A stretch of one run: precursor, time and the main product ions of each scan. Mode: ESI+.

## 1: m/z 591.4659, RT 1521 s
major: 591.4738, 303.2296, 271.2400
moderate: 304.2341, 285.2252, 276.2426, 275.2340, 272.2428, 257.2216, 215.1772, 187.1446, 161.1334, 149.1299, 123.1156

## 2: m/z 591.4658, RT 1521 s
major: 303.2317, 285.2149, 275.2362, 271.2394
moderate: 304.2328, 286.2218, 272.2431, 257.2257, 215.1778, 189.1613, 187.1480, 161.1315, 149.1305, 133.0985

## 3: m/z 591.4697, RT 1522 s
major: 591.4784, 303.2289, 275.2351, 271.2403
moderate: 321.2356, 304.2298, 285.2157, 272.2470, 257.2218, 201.1662, 189.1633, 187.1530, 173.1331, 95.0835

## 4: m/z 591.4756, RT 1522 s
major: 591.4699, 303.2321, 275.2343, 271.2386
moderate: 313.2752, 304.2400, 285.2187, 272.2377, 215.1771, 201.1635, 187.1490, 163.1443, 149.1328, 137.1309

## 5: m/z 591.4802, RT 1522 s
major: 591.4849, 303.2320, 275.2358, 271.2381
moderate: 304.2353, 285.2180, 276.2406, 272.2442, 213.1627, 201.1644, 187.1510, 149.1310, 147.1126, 133.0999

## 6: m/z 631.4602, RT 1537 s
major: 631.4691
minor: 629.4932, 629.4399, 344.2130, 285.2092, 141.0940

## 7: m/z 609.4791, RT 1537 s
major: 609.4838, 303.2297, 275.2338
moderate: 591.4711, 321.2404, 304.2368, 289.2502, 285.2228, 271.2452, 257.2231, 213.1575
minor: 286.2239, 163.1104, 135.0774

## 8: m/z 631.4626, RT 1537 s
major: 631.4666
minor: 627.0625, 557.4478, 343.2470, 336.8201, 283.2017

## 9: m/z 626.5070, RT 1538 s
major: 610.4850, 609.4837
moderate: 611.5007, 591.4681, 303.2297, 285.2202
minor: 321.2441, 304.2297, 289.2606, 275.2437, 271.2365, 267.2133, 257.2207, 147.1157

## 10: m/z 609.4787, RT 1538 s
major: 609.4815, 303.2307
moderate: 591.4766, 289.2486, 285.2188, 275.2362, 257.2261
minor: 307.2662, 304.2333, 271.2410, 267.2086, 177.1239, 161.1332, 147.1145

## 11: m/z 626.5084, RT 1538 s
major: 610.4816, 609.4833
moderate: 303.2354, 285.2173
minor: 611.4926, 591.4811, 304.2361, 289.2537, 275.2334, 177.1209

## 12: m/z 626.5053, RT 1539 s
major: 610.4886, 609.4855
moderate: 303.2291, 285.2195, 275.2358
minor: 611.4824, 591.4752, 304.2292, 289.2526, 286.2185, 267.2092, 163.1446

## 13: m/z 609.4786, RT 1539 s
major: 609.4844, 303.2300
moderate: 304.2341, 289.2510, 285.2193, 275.2353, 271.2428, 257.2231
minor: 591.4688, 321.2375, 307.2617, 267.2129, 161.1309, 147.1147

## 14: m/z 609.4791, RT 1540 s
major: 609.4863, 303.2292
moderate: 321.2370, 304.2324, 289.2520, 285.2207, 275.2357
minor: 591.4695, 276.2378, 271.2433, 257.2244, 213.1623, 147.1168, 135.0803

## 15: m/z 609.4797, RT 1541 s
major: 609.4858, 303.2303
moderate: 591.4690, 304.2324, 289.2499, 285.2183, 276.2402, 275.2352, 271.2414, 257.2257
minor: 321.2413, 307.2623, 161.1302, 147.1164

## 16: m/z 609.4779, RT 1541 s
major: 609.4804, 303.2307
moderate: 304.2359, 289.2483, 285.2205, 275.2343, 257.2258
minor: 591.4707, 321.2396, 307.2609, 276.2377, 271.2426, 161.1313, 135.0786

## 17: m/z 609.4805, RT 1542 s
major: 609.4820, 303.2316
moderate: 304.2326, 289.2533, 285.2200, 275.2348, 257.2265
minor: 591.4794, 321.2353, 307.2577, 276.2410, 271.2442, 267.2114, 213.1601

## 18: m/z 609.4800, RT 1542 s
major: 609.4815, 303.2311
moderate: 304.2304, 289.2508, 285.2206, 275.2338, 271.2411, 257.2257
minor: 591.4686, 307.2586, 276.2340, 213.1654, 161.1297, 159.1185

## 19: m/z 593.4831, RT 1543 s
major: 593.4886, 303.2311, 285.2168, 275.2337, 163.1488, 149.1310
moderate: 304.2279, 273.2570, 257.2238, 217.1932, 177.1615, 161.1328, 150.1354, 109.1013

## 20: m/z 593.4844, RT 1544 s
major: 593.4880, 303.2312, 275.2333, 273.2557, 163.1474, 149.1309
moderate: 321.2450, 305.2451, 304.2364, 285.2215, 177.1611, 161.1312, 135.1164, 109.0997

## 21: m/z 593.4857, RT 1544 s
major: 593.4894, 303.2288, 275.2345, 273.2559, 163.1470, 149.1334
moderate: 305.2436, 304.2308, 285.2197, 257.2254, 135.1155, 121.0998, 109.0996, 95.0848

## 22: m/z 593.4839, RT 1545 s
major: 593.4897, 303.2314, 275.2363, 149.1313
moderate: 305.2434, 304.2316, 285.2237, 273.2609, 177.1605, 163.1494, 161.1315, 121.0999, 109.1031, 81.0680

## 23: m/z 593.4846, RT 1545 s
major: 593.4891, 303.2308, 275.2332, 163.1486, 149.1314
moderate: 321.2434, 304.2312, 285.2221, 273.2545, 257.2233, 161.1308, 147.1197, 109.0998, 95.0863

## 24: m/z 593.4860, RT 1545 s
major: 593.4868, 303.2295, 275.2356, 273.2559, 149.1311
moderate: 321.2381, 304.2369, 285.2215, 203.1730, 177.1626, 163.1469, 135.1164, 109.0995, 95.0835

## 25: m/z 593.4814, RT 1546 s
major: 303.2307, 275.2369, 273.2557, 163.1474, 149.1317
moderate: 304.2356, 285.2237, 257.2269, 187.1466, 177.1600, 161.1275, 121.1006, 109.1014, 95.0842

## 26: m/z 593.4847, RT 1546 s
major: 593.4896, 303.2298, 275.2367, 273.2577, 163.1452, 149.1336
moderate: 304.2380, 285.2169, 257.2244, 213.1605, 187.1462, 161.1317, 135.1140, 109.1024

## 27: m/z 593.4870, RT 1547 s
major: 593.4870, 303.2312, 275.2349, 149.1316
moderate: 321.2381, 304.2343, 285.2211, 276.2425, 273.2575, 163.1471, 161.1340, 121.0998, 109.1013, 95.0822

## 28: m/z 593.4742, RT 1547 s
major: 303.2300, 275.2336, 163.1477
moderate: 305.2414, 304.2348, 285.2225, 273.2555, 257.2255, 177.1587, 161.1345, 149.1313, 121.1028, 109.0998, 81.0680

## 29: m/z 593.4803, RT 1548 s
major: 303.2311, 149.1310
moderate: 305.2433, 304.2364, 285.2223, 275.2377, 274.2591, 273.2606, 257.2228, 177.1619, 163.1469, 161.1312, 121.1007, 109.0996

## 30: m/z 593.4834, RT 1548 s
major: 593.4918, 303.2292, 163.1473, 149.1324
moderate: 304.2307, 285.2184, 275.2345, 273.2523, 257.2268, 213.1635, 203.1750, 161.1345, 135.1150, 109.1029

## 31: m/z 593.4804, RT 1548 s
major: 303.2292, 163.1471, 149.1314
moderate: 321.2345, 304.2345, 285.2189, 275.2337, 273.2544, 257.2256, 147.1157, 135.1159, 121.1008, 109.1005, 95.0845

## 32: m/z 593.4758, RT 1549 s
major: 303.2306, 273.2548, 163.1462, 149.1318
moderate: 321.2339, 304.2345, 285.2195, 275.2338, 257.2245, 217.1897, 189.1618, 135.1147, 121.1015, 81.0695

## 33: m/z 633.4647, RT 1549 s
major: 343.2258

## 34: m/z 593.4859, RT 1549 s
major: 593.4835, 303.2289, 163.1464, 149.1312
moderate: 304.2353, 285.2194, 275.2392, 273.2565, 257.2233, 189.1612, 177.1648, 135.1177, 121.1001, 109.1005

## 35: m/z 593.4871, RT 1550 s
major: 593.4871, 303.2306, 275.2342, 163.1469, 149.1309
moderate: 321.2378, 304.2314, 285.2171, 273.2542, 189.1662, 161.1319, 121.1008, 109.1005, 81.0697

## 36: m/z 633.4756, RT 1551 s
major: 633.4844
moderate: 343.2206
minor: 631.4525, 344.2000

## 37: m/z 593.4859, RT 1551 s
major: 593.4899, 303.2287, 163.1475, 149.1321
moderate: 304.2365, 285.2189, 275.2353, 273.2556, 257.2234, 161.1322, 135.1145, 121.0991, 109.1013, 95.0847

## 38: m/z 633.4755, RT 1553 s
major: 633.4800
moderate: 631.4596, 343.2254
minor: 631.3502, 344.2275, 105.0694

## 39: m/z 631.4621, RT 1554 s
major: 631.4592
moderate: 343.2240
minor: 594.4716, 344.2321

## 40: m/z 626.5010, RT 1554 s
major: 610.4987, 609.4811
moderate: 611.4921, 303.2311, 275.2312
minor: 591.4736, 575.5040, 303.3363, 289.2224, 285.1981, 271.2377, 257.2266, 177.1651, 119.0815

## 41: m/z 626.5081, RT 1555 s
major: 610.4912, 609.4793
moderate: 303.2256, 275.2336
minor: 611.4954, 594.4590, 592.4537, 321.2455, 307.2611, 304.2344, 289.2545, 287.2730, 285.2142, 257.2257

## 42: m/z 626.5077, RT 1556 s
major: 610.4869, 609.4793
moderate: 611.5101, 303.2311, 275.2447, 181.1224
minor: 321.2328, 304.2393, 289.2526, 276.2478, 271.2436, 257.2307, 179.1406, 163.1560

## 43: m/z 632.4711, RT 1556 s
major: 632.4677
moderate: 344.2227, 343.2166, 255.1528
minor: 389.9912

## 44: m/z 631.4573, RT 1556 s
major: 629.4461, 343.2687, 343.2120, 276.2592

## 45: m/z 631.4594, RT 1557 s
major: 631.4689
moderate: 343.2437
minor: 344.2274

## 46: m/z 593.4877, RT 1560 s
major: 593.4886, 303.2309, 275.2334
moderate: 304.2339, 276.2374, 273.2541, 257.2229, 201.1776, 163.1436, 161.1292, 149.1309, 109.1039
minor: 147.1150, 95.0847

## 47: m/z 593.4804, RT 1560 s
major: 593.4872, 303.2323, 275.2360
moderate: 321.2417, 304.2309, 276.2371, 273.2591, 257.2256, 163.1479, 161.1286, 149.1308
minor: 147.1173, 135.1182, 109.1024

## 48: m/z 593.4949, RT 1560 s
major: 593.4908, 303.2295, 275.2359
moderate: 304.2344, 276.2377, 273.2547, 257.2229, 163.1480, 161.1352, 149.1324, 135.1161, 109.1002
minor: 274.2585, 233.2343

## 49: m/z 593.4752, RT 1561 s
major: 593.4836, 303.2315, 275.2361
moderate: 304.2335, 276.2343, 273.2545, 257.2245, 177.1616, 163.1467, 149.1299, 121.0992, 109.0977
minor: 321.2323, 135.1171

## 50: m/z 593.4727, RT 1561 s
major: 303.2298, 275.2350
moderate: 304.2305, 285.2216, 276.2365, 273.2566, 257.2217, 163.1473, 161.1304, 149.1315, 109.0990, 95.0840
minor: 217.1962, 135.1143

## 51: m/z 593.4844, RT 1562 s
major: 593.4868, 303.2304, 275.2355
moderate: 321.2387, 304.2333, 285.2248, 276.2391, 273.2572, 257.2272, 163.1499, 161.1306, 149.1336, 109.0996, 95.0881

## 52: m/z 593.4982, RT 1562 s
major: 593.4899, 303.2305, 275.2364
moderate: 304.2361, 285.2205, 276.2374, 273.2549, 257.2247, 203.1779, 189.1617, 163.1482, 149.1312, 123.1167, 109.0986

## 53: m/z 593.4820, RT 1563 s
major: 593.4827, 303.2302, 275.2370
moderate: 304.2330, 285.2210, 276.2402, 273.2578, 257.2291, 203.1770, 177.1591, 163.1478, 149.1333, 135.1135, 123.1148

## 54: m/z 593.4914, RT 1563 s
major: 593.4869, 303.2307, 275.2364
moderate: 321.2405, 304.2322, 285.2161, 276.2353, 274.2590, 273.2555, 257.2195, 163.1472, 149.1323, 147.1160, 135.1162

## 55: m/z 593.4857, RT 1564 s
major: 593.4856, 303.2305, 275.2349
moderate: 321.2380, 304.2366, 285.2199, 276.2449, 274.2586, 273.2561, 257.2203, 163.1492, 149.1326, 135.1163, 81.0680

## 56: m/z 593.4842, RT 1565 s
major: 593.4865, 303.2293
moderate: 321.2360, 304.2350, 285.2163, 276.2384, 275.2383, 273.2545, 257.2242, 177.1604, 163.1141, 149.1310, 135.1188, 109.0991

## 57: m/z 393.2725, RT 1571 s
major: 376.2567
moderate: 377.3030, 377.2573
minor: 378.2543, 302.1871, 293.1796

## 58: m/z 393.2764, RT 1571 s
major: 376.2578
moderate: 377.2578
minor: 378.2600

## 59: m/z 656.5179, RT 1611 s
major: 321.2412, 303.2304
moderate: 322.2561, 319.2603, 304.2419
minor: 593.5246, 593.4657, 320.2600, 275.2307, 206.1667, 163.1645, 149.1306, 121.0999

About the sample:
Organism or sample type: Eremophila verticillata
Instrument: micrOTOF-Q II
Study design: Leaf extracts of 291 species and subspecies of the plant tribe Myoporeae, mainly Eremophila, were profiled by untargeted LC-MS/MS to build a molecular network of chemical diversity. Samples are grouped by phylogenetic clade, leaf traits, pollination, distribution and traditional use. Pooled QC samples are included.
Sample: phylogenetic clade: h3; setting: southwestern temperate; material: leaf extract
Study: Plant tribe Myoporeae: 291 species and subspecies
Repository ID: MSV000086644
